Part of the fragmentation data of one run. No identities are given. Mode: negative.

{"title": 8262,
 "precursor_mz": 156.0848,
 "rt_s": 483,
 "mz": [59.016,60.025,41.015,42.001,49.009],
 "y": [100,50,25,21,21]}

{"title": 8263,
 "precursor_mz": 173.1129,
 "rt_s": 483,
 "mz": [131.083,136.936,41.015,78.958,154.945,76.969],
 "y": [100,12,8,4,4,3]}

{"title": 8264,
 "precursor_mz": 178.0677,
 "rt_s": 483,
 "mz": [131.085,59.013,136.936,54.024,60.022,71.016,85.080,105.034,106.050,130.824,154.941],
 "y": [100,20,20,17,17,17,17,17,17,17,17]}

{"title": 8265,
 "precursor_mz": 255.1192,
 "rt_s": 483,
 "mz": [131.083,125.036,173.107,41.015,42.000,78.951,114.049,194.934,68.998,72.044,80.914,96.970,110.032,128.079,132.045,132.844,134.881,135.046,138.060,143.078,156.082,161.060,167.041,174.933,175.932,178.060,185.024,192.954,236.911],
 "y": [100,15,15,8,8,8,8,8,6,6,6,6,6,6,6,6,6,6,6,6,6,6,6,6,6,6,6,6,6]}

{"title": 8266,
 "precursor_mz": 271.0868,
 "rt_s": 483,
 "mz": [83.053,96.968,131.080,199.180,41.017,59.014,78.960,81.034,100.079,125.996,173.105,175.048,209.061,42.003,44.015,57.040,58.033,72.997,76.969,98.023,107.085,116.943,125.067,126.903,141.987,143.078,144.073,150.987,156.068,160.971,166.029,170.092,194.023,200.083,206.022,208.059],
 "y": [100,100,67,67,33,33,33,33,33,33,33,33,33,29,29,29,29,29,29,29,29,29,29,29,29,29,29,29,29,29,29,29,29,29,29,29]}

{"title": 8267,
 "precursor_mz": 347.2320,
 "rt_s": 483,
 "mz": [131.083,173.109,59.011,96.968,150.975,61.985,75.011,78.956,80.966,83.053,86.031,92.030,100.038,127.041,128.109,138.056,145.050,150.024,153.051,156.075,161.090,167.032,211.002,219.084,248.946,285.079],
 "y": [100,60,18,9,9,8,8,8,8,8,8,8,8,8,8,8,8,8,8,8,8,8,8,8,8,8]}

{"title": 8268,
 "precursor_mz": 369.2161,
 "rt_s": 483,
 "mz": [173.101,131.081,156.077,333.240,351.237,61.988,207.153,96.954,193.024,224.180,263.186,308.182,42.000,59.017,70.030,83.016,111.044,114.052,129.052,141.004,161.138,167.090,180.083,188.934,192.004,195.076,196.106,222.111,250.285,271.175,273.980,291.061,301.066,306.216,309.041,313.170],
 "y": [100,77,11,11,11,8,8,4,4,4,4,4,3,3,3,3,3,3,3,3,3,3,3,3,3,3,3,3,3,3,3,3,3,3,3,3]}

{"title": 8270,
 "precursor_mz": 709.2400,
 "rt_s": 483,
 "mz": [257.148,527.088,339.174,649.163,673.100,691.154,691.257,59.016,85.032,101.047,113.025,136.051,158.081,175.026,323.172,351.045,367.104,369.183,397.126,434.135,453.236,458.155,516.955,533.119,564.240,570.916,594.313,619.172,629.196,633.203,633.306,648.916,667.544,673.359,676.027,677.482],
 "y": [100,100,50,50,50,50,50,43,43,43,43,43,43,43,43,43,43,43,43,43,43,43,43,43,43,43,43,43,43,43,43,43,43,43,43,43]}

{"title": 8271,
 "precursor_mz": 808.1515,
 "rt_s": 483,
 "mz": [173.103,625.068,634.088,709.226,748.278,790.106,687.918,709.454,69.036,175.028,201.024,306.061,339.195,351.063,383.219,409.353,420.093,530.151,545.147,549.098,611.058,614.210,628.245,628.706,657.575,664.179,671.096,679.836,682.268,683.193,684.476,707.247,711.241,720.694,722.566,728.149],
 "y": [100,100,100,100,100,100,50,50,43,43,43,43,43,43,43,43,43,43,43,43,43,43,43,43,43,43,43,43,43,43,43,43,43,43,43,43]}

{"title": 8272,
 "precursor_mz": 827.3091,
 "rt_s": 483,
 "mz": [503.156,545.163,707.210,808.118,161.044,341.105,575.175,587.174,605.178,665.197,749.232,173.112,221.062,281.095,323.108,647.159,647.288,677.182,767.237,787.261,115.036,132.034,291.025,705.817,706.000,707.943,719.212,726.250,728.198,750.225,765.370,769.286,774.228,787.769,790.691,795.876],
 "y": [100,100,100,100,67,67,67,67,67,67,67,33,33,33,33,33,33,33,33,33,29,29,29,29,29,29,29,29,29,29,29,29,29,29,29,29]}

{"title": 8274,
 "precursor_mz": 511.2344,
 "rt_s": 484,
 "mz": [451.332,61.989,173.105,255.101,59.017,223.148,223.797,223.972,224.184,225.778,225.938,226.126,227.890,369.169,467.266,130.049,178.049,179.061,201.056,217.005,224.919,226.740,227.746,271.080,293.181,307.220,313.979,315.108,318.008,331.025,334.110,337.161,417.000,429.078,433.348,438.270],
 "y": [100,10,10,10,5,5,5,5,5,5,5,5,5,5,5,4,4,4,4,4,4,4,4,4,4,4,4,4,4,4,4,4,4,4,4,4]}

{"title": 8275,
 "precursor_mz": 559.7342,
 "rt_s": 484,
 "mz": [451.337,497.300,514.679,45.994,59.014,61.986,101.026,128.028,131.035,141.011,142.007,173.001,197.051,204.082,211.000,232.016,243.144,301.949,320.129,355.071,357.140,368.141,380.114,398.123,427.162,440.969,449.188,449.947,462.687,477.126,483.165,511.213,515.078,515.199,516.233,528.208],
 "y": [100,50,50,43,43,43,43,43,43,43,43,43,43,43,43,43,43,43,43,43,43,43,43,43,43,43,43,43,43,43,43,43,43,43,43,43]}

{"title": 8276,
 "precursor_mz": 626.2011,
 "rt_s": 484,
 "mz": [566.150,174.001,564.403,113.030,124.010,136.044,142.049,173.110,193.032,212.087,234.065,257.150,278.973,298.021,306.068,312.178,369.199,370.188,387.127,468.074,497.309,506.126,519.261,536.151,565.031,590.167],
 "y": [100,50,50,43,43,43,43,43,43,43,43,43,43,43,43,43,43,43,43,43,43,43,43,43,43,43]}

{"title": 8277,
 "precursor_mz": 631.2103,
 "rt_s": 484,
 "mz": [626.178,549.097,61.986,160.944,168.986,173.118,235.042,255.106,268.122,277.108,289.105,369.155,372.093,375.008,377.218,473.156,501.744,509.597,513.577,514.953,518.179,523.317,527.249,528.192,553.949,569.241,570.945,571.611,583.335,593.182,599.682],
 "y": [100,50,43,43,43,43,43,43,43,43,43,43,43,43,43,43,43,43,43,43,43,43,43,43,43,43,43,43,43,43,43]}

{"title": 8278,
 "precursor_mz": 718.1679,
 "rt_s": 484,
 "mz": [527.078,351.065,131.081,145.031,167.043,220.035,265.105,266.062,350.084,369.196,370.190,377.824,429.061,438.962,458.068,497.231,506.193,511.137,517.179,539.132,568.182,572.051,619.067,631.411,656.134,658.224,673.111,678.042,690.101,716.143],
 "y": [100,50,43,43,43,43,43,43,43,43,43,43,43,43,43,43,43,43,43,43,43,43,43,43,43,43,43,43,43,43]}

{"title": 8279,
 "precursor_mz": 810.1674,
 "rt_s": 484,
 "mz": [685.097,282.024,509.077,351.063,611.110,643.104,175.024,393.067,494.115,503.174,527.098,606.201,623.087,667.115,792.121,103.003,124.007,131.088,612.615,673.103,674.555,685.281,685.384,685.700,690.112,697.742,700.487,714.234,718.194,718.443,729.989,730.148,743.971,744.983,750.247,757.238],
 "y": [100,31,23,15,15,15,8,8,8,8,8,8,8,8,8,7,7,7,7,7,7,7,7,7,7,7,7,7,7,7,7,7,7,7,7,7]}

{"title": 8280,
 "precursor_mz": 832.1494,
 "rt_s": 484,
 "mz": [707.086,810.128,685.100,304.014,633.058,810.504,61.989,95.009,163.211,179.063,274.027,286.007,325.109,328.177,342.108,351.071,380.117,411.990,435.072,447.242,450.096,665.066,670.230,674.073,674.198,713.089,721.637,735.768,745.804,749.735,751.190,767.053,770.826,772.196,773.227,776.211],
 "y": [100,100,67,33,33,33,29,29,29,29,29,29,29,29,29,29,29,29,29,29,29,29,29,29,29,29,29,29,29,29,29,29,29,29,29,29]}

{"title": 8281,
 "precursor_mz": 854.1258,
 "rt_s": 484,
 "mz": [767.120,832.122,832.288,161.040,417.020,527.085,528.131,660.215,671.220,683.270,684.005,703.120,704.268,707.090,711.053,715.613,716.655,727.781,734.320,737.099,741.301,765.703,772.227,784.868,792.240,794.306,802.749,814.201,814.493,827.515,831.303,836.104,840.005],
 "y": [100,100,100,86,86,86,86,86,86,86,86,86,86,86,86,86,86,86,86,86,86,86,86,86,86,86,86,86,86,86,86,86,86]}

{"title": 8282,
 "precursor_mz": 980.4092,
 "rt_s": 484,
 "mz": [893.305,120.945,173.110,255.099,311.119,369.188,371.034,536.092,642.277,678.053,725.477,740.670,742.959,790.726,800.151,806.185,816.243,822.998,828.575,843.752,847.888,859.175,860.201,861.095,863.303,868.344,870.390,875.809,882.163,891.827,892.478,893.649,920.371,920.665,941.811,948.819],
 "y": [100,86,86,86,86,86,86,86,86,86,86,86,86,86,86,86,86,86,86,86,86,86,86,86,86,86,86,86,86,86,86,86,86,86,86,86]}

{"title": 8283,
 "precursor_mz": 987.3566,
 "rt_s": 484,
 "mz": [665.208,980.379,749.227,827.261,605.174,161.044,503.165,545.189,587.164,707.221,767.244,777.237,813.130,825.217,853.832,855.229,867.218,927.158,978.347,61.991,71.013,173.099,220.067,273.108,867.097,869.226,876.858,882.192,896.777,909.299,925.191,947.249,947.794,963.865,969.330,973.926],
 "y": [100,80,48,48,32,16,16,16,16,16,16,16,16,16,16,16,16,16,16,14,14,14,14,14,14,14,14,14,14,14,14,14,14,14,14,14]}

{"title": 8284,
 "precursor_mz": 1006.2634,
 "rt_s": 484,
 "mz": [832.098,605.184,665.193,767.275,810.100,827.293,854.177,946.371,987.259,1000.639,60.994,113.025,161.047,369.201,503.162,523.780,657.146,693.231,712.192,749.235,772.172,792.806,814.963,815.801,819.394,820.706,884.264,886.108,886.744,889.143,918.288,919.267,924.127,927.308,948.374,949.027],
 "y": [100,33,33,33,33,33,33,33,33,33,29,29,29,29,29,29,29,29,29,29,29,29,29,29,29,29,29,29,29,29,29,29,29,29,29,29]}

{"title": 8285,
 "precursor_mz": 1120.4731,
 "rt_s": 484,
 "mz": [602.270,1103.374,173.110,206.915,288.050,334.167,369.188,646.276,700.670,731.311,789.284,827.645,848.171,926.580,940.242,946.042,946.228,982.298,984.718,988.288,990.277,998.822,999.990,1003.562,1006.386,1006.618,1009.804,1033.277,1060.343,1067.833,1069.864,1083.601,1085.452,1089.183,1117.427,1118.090],
 "y": [100,50,43,43,43,43,43,43,43,43,43,43,43,43,43,43,43,43,43,43,43,43,43,43,43,43,43,43,43,43,43,43,43,43,43,43]}

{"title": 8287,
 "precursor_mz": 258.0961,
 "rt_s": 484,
 "mz": [83.050,130.084,81.038,84.052,131.091,126.056,127.039,179.055,61.999,86.066,101.064,170.146,178.065,196.147,239.910,42.002,81.952,82.067,100.073,112.077,113.063,124.002,125.075,128.042,129.118,145.094,156.059,179.989,186.178,197.960,214.196,214.915,240.160],
 "y": [100,38,29,29,29,19,19,19,10,10,10,10,10,10,10,8,8,8,8,8,8,8,8,8,8,8,8,8,8,8,8,8,8]}

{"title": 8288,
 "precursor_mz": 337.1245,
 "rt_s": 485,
 "mz": [131.084,258.927,59.018,78.920,173.107,61.984,96.961,171.040,194.940,318.893,42.999,44.997,73.031,74.028,81.035,82.067,83.059,87.009,116.024,124.008,129.016,132.868,147.081,152.041,162.999,166.123,170.137,178.065,193.165,194.121,196.978,209.130,232.971,238.072,240.141,240.910],
 "y": [100,100,67,67,67,33,33,33,33,33,29,29,29,29,29,29,29,29,29,29,29,29,29,29,29,29,29,29,29,29,29,29,29,29,29,29]}

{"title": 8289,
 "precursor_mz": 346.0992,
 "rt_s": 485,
 "mz": [61.986,78.959,161.037,284.168,72.997,89.028,96.970,118.927,123.013,126.882,128.034,129.014,131.084,139.006,153.103,166.058,203.028,214.083,238.072,239.146,241.906,242.091,250.149,267.085,268.161],
 "y": [100,75,25,25,21,21,21,21,21,21,21,21,21,21,21,21,21,21,21,21,21,21,21,21,21]}

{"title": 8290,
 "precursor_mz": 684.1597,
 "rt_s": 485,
 "mz": [252.044,392.070,508.085,662.188,113.027,128.037,129.017,141.014,196.056,212.052,217.032,225.046,272.078,291.032,369.234,398.036,406.197,441.079,490.153,510.340,531.640,578.211,596.304,602.056,606.184,610.221,636.432,653.315,654.742,657.874,666.168,668.674],
 "y": [100,100,100,100,86,86,86,86,86,86,86,86,86,86,86,86,86,86,86,86,86,86,86,86,86,86,86,86,86,86,86,86]}

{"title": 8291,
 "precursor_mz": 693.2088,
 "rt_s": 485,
 "mz": [175.014,469.142,499.113,513.093,517.140,531.122,615.098,684.144,61.989,129.017,131.036,155.973,157.007,173.101,258.088,271.078,287.130,301.134,317.077,323.032,325.092,351.100,353.223,354.055,355.087,389.978,411.132,414.103,429.154,434.138,471.004,497.150,507.423,543.255,551.930,573.214],
 "y": [100,100,100,100,100,100,100,100,86,86,86,86,86,86,86,86,86,86,86,86,86,86,86,86,86,86,86,86,86,86,86,86,86,86,86,86]}

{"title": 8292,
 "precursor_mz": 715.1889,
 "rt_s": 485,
 "mz": [693.172,73.028,158.016,174.946,193.032,201.078,358.868,376.970,399.122,429.067,449.131,471.025,490.980,522.272,533.125,534.951,535.188,557.026,571.046,571.150,592.991,595.104,615.150,635.004,639.207,643.057,652.414,675.165,688.522,689.211,696.992],
 "y": [100,43,43,43,43,43,43,43,43,43,43,43,43,43,43,43,43,43,43,43,43,43,43,43,43,43,43,43,43,43,43]}

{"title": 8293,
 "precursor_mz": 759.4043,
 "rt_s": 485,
 "mz": [175.020,595.279,696.436,715.166,729.283,741.355,193.034,203.030,277.090,307.117,311.159,337.133,435.072,453.017,533.216,557.006,567.077,585.010,604.251,617.145,639.158,642.804,649.280,649.760,656.224,672.192,700.257,719.276,723.352,731.178,741.076,741.807,756.983],
 "y": [100,100,100,100,100,100,86,86,86,86,86,86,86,86,86,86,86,86,86,86,86,86,86,86,86,86,86,86,86,86,86,86,86]}

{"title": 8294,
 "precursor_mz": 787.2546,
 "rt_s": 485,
 "mz": [759.366,759.475,178.049,216.049,229.037,255.103,277.143,287.140,331.165,401.228,432.175,512.135,551.230,607.011,649.119,653.257,657.132,679.638,711.761,741.355,743.311,745.965,746.195,746.986,747.152,747.432,751.425,756.349,769.164,778.174,778.327],
 "y": [100,50,43,43,43,43,43,43,43,43,43,43,43,43,43,43,43,43,43,43,43,43,43,43,43,43,43,43,43,43,43]}

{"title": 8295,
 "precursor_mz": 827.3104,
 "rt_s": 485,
 "mz": [503.156,545.163,341.110,605.191,707.217,749.227,323.106,575.164,647.184,665.226,767.240,161.049,179.053,263.088,587.177,589.123,647.305,653.196,767.022,787.098,809.088,809.208,663.686,666.883,674.249,695.201,703.179,707.026,758.348,763.034,765.144,765.890,768.272,778.303,783.169,783.593],
 "y": [100,100,75,75,75,75,50,50,50,50,50,25,25,25,25,25,25,25,25,25,25,25,21,21,21,21,21,21,21,21,21,21,21,21,21,21]}

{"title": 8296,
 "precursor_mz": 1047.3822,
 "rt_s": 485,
 "mz": [827.261,665.208,987.299,749.227,173.105,605.191,777.214,855.241,503.168,545.202,707.224,748.258,767.252,807.186,825.225,873.262,959.298,960.099,985.154,987.056,1038.347,175.026,924.357,926.324,927.188,927.295,951.314,954.651,956.236,960.330,960.783,965.279,969.265,1005.014,1017.971,1021.390],
 "y": [100,80,80,60,40,40,40,40,20,20,20,20,20,20,20,20,20,20,20,20,20,17,17,17,17,17,17,17,17,17,17,17,17,17,17,17]}

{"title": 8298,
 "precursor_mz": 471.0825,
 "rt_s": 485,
 "mz": [61.990,297.158,124.005,116.934,119.036,131.033,133.024,166.013,171.108,177.038,211.997,216.132,225.023,236.025,241.141,246.990,259.130,282.043,308.036,310.968,339.161,340.104,372.096,453.304],
 "y": [100,100,50,43,43,43,43,43,43,43,43,43,43,43,43,43,43,43,43,43,43,43,43,43]}

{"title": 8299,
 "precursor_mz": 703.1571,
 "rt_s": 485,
 "mz": [527.085,175.026,351.060,87.007,193.032,333.053,113.027,131.035,157.012,361.851,643.072,644.106,100.992,173.000,198.047,227.026,291.027,305.022,312.099,314.146,315.038,341.097,352.059,369.074,372.205,491.058,527.747,527.856,528.076,529.763,530.374,541.033,565.238,597.077,612.066,623.025],
 "y": [100,23,23,9,9,9,5,5,5,5,5,5,4,4,4,4,4,4,4,4,4,4,4,4,4,4,4,4,4,4,4,4,4,4,4,4]}

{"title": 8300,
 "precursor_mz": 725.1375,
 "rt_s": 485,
 "mz": [161.053,175.024,341.121,527.082,545.173,549.074,665.204,703.135,179.057,351.044,373.029,383.065,425.140,433.017,489.055,587.170,591.100,665.023,707.184,87.005,96.023,589.072,591.243,598.183,605.081,611.169,613.231,621.093,621.931,627.991,628.565,629.189,632.782,635.203,636.149,637.255],
 "y": [100,100,100,100,100,100,100,100,50,50,50,50,50,50,50,50,50,50,50,43,43,43,43,43,43,43,43,43,43,43,43,43,43,43,43,43]}

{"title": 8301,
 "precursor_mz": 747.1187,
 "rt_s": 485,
 "mz": [141.016,571.067,687.077,688.209,725.099,85.026,89.017,110.024,114.061,179.057,255.106,268.072,303.057,313.018,331.148,335.144,370.215,412.666,413.155,465.015,496.129,509.052,528.098,537.215,565.031,616.667,623.839,627.040,627.163,627.558,655.062,657.179,660.241,662.246,665.074,673.045],
 "y": [100,100,100,100,100,86,86,86,86,86,86,86,86,86,86,86,86,86,86,86,86,86,86,86,86,86,86,86,86,86,86,86,86,86,86,86]}

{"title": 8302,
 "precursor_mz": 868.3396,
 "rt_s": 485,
 "mz": [749.231,824.208,161.038,173.114,179.048,369.204,575.181,605.181,665.237,727.732,747.079,748.197,767.240,781.019,787.761,790.232,808.213,115.006,131.083,149.044,169.006,339.091,773.282,776.153,777.410,777.735,780.772,782.225,791.007,795.202,795.761,799.396,799.905,802.753,805.267,808.073],
 "y": [100,67,33,33,33,33,33,33,33,33,33,33,33,33,33,33,33,29,29,29,29,29,29,29,29,29,29,29,29,29,29,29,29,29,29,29]}

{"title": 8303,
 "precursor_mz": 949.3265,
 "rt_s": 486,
 "mz": [351.060,665.237,829.097,862.585,862.717,889.365,891.252,901.324,919.877,113.025,446.078,461.959,525.276,561.506,601.329,608.268,838.646,839.281,844.132,847.287,848.924,849.268,853.360,862.329,867.363,868.302,870.552,888.130,891.659,908.913,909.752,914.451,917.270,918.224,919.353,919.758],
 "y": [100,100,100,100,100,100,100,100,100,86,86,86,86,86,86,86,86,86,86,86,86,86,86,86,86,86,86,86,86,86,86,86,86,86,86,86]}

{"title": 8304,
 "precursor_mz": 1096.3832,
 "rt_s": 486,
 "mz": [173.101,369.188,922.201,975.220,977.253,979.178,1036.243,1066.383,1079.285,1092.864,1004.279,1006.124,1009.278,1015.224,1016.295,1018.330,1020.753,1027.476,1028.882,1030.884,1034.199,1034.511,1035.546,1036.469,1038.148,1043.702,1044.424,1056.293,1058.121,1062.234,1065.906,1074.300,1074.950,1075.369,1076.411,1078.256],
 "y": [100,50,50,50,50,50,50,50,50,50,43,43,43,43,43,43,43,43,43,43,43,43,43,43,43,43,43,43,43,43,43,43,43,43,43,43]}

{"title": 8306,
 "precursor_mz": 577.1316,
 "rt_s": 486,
 "mz": [59.015,217.001,124.010,271.071,325.178,331.102,353.083,61.988,173.103,201.026,207.008,221.067,255.115,299.014,315.113,381.104,412.960,413.100,434.926,467.913,485.129,517.182,59.943,419.086,421.163,431.189,432.985,442.154,456.914,461.029,468.567,469.288,476.817,479.767,484.302,489.266],
 "y": [100,24,12,12,12,12,12,6,6,6,6,6,6,6,6,6,6,6,6,6,6,6,5,5,5,5,5,5,5,5,5,5,5,5,5,5]}

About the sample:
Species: Haliotis discus hannai
Acquired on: ABI Sciex 5600 TripleTOF
Preparation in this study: Hepatopancreas of three pooled abalones ground in liquid nitrogen, extracted with methanol:acetonitrile:water 2:2:1, dried and reconstituted; HILIC UHPLC (BEH Amide) on TripleTOF 6600, positive and negative mode.
Material: hepatopancreas
Treatment: 31 °C acute heat for 3 hours
Method: negative ion mode, HILIC
Acclimation: 30 °C for 62 days
Sample: heat exposure: group H exposure to 31°C for 3hours
Title: Metabolomics Adaptation of Juvenile Pacific Abalone Haliotis discus hannai to Heat Stress
Accession: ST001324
